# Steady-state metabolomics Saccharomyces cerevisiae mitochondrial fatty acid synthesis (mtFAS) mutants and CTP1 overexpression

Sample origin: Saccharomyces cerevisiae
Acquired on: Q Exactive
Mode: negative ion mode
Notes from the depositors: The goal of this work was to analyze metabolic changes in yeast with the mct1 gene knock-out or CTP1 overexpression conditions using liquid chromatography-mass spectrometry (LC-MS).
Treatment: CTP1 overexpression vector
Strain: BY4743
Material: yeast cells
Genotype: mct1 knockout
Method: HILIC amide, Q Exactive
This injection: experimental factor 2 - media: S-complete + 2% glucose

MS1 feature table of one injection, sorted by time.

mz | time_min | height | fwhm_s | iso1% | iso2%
254.067 | 8.66 | 3.9e6 | 5 | 25 | -
359.120 | 8.66 | 3.8e6 | 18 | - | -
181.061 | 8.66 | 2.1e6 | 16 | - | -
279.128 | 8.66 | 5.6e6 | 10 | - | -
188.100 | 8.66 | 2.6e6 | 2 | - | -
83.014 | 8.67 | 8.3e6 | 2 | - | -
241.012 | 8.67 | 3.2e6 | 8 | - | -
81.035 | 8.67 | 2.4e6 | 18 | - | -
97.030 | 8.68 | 6.6e6 | 34 | - | -
107.037 | 8.68 | 5.1e6 | 1 | - | -
234.062 | 8.68 | 4.6e6 | 1 | - | -
83.025 | 8.68 | 3.8e6 | 3 | - | -
253.056 | 8.68 | 3.4e6 | 1 | - | -
133.051 | 8.68 | 2.7e6 | 13 | - | -
139.004 | 8.68 | 2.4e6 | 18 | - | -
337.078 | 8.68 | 2.3e6 | 1 | - | -
132.039 | 8.68 | 1.9e6 | 25 | - | -
204.052 | 8.68 | 1.6e6 | 20 | - | -
179.063 | 8.68 | 3.5e6 | 7 | - | -
260.114 | 8.69 | 5.2e6 | 8 | - | -
182.970 | 8.69 | 3.6e6 | 3 | - | -
255.055 | 8.69 | 3.4e6 | 7 | - | -
166.996 | 8.69 | 2.7e6 | 6 | - | -
83.014 | 8.70 | 8.3e6 | 2 | - | -
87.012 | 8.70 | 1.7e6 | 5 | - | -
371.083 | 8.71 | 1.7e6 | 2 | - | -
130.051 | 8.71 | 1.6e6 | 13 | - | -
141.020 | 8.72 | 4.7e6 | 4 | - | -
96.082 | 8.72 | 1.5e6 | 11 | - | -
230.104 | 8.72 | 9.2e6 | 10 | - | -
159.078 | 8.72 | 2.5e6 | 7 | - | -
471.678 | 8.72 | 1.7e6 | 7 | - | -
242.104 | 8.72 | 1.6e6 | 9 | - | -
136.041 | 8.72 | 1.5e6 | 13 | - | -
81.035 | 8.73 | 2.2e6 | 7 | - | -
482.999 | 8.73 | 1.7e6 | 9 | - | -
83.014 | 8.73 | 8.3e6 | 1 | - | -
124.041 | 8.73 | 2.1e6 | 14 | - | -
95.017 | 8.73 | 1.9e6 | 6 | - | -
190.036 | 8.73 | 1.7e6 | 5 | - | -
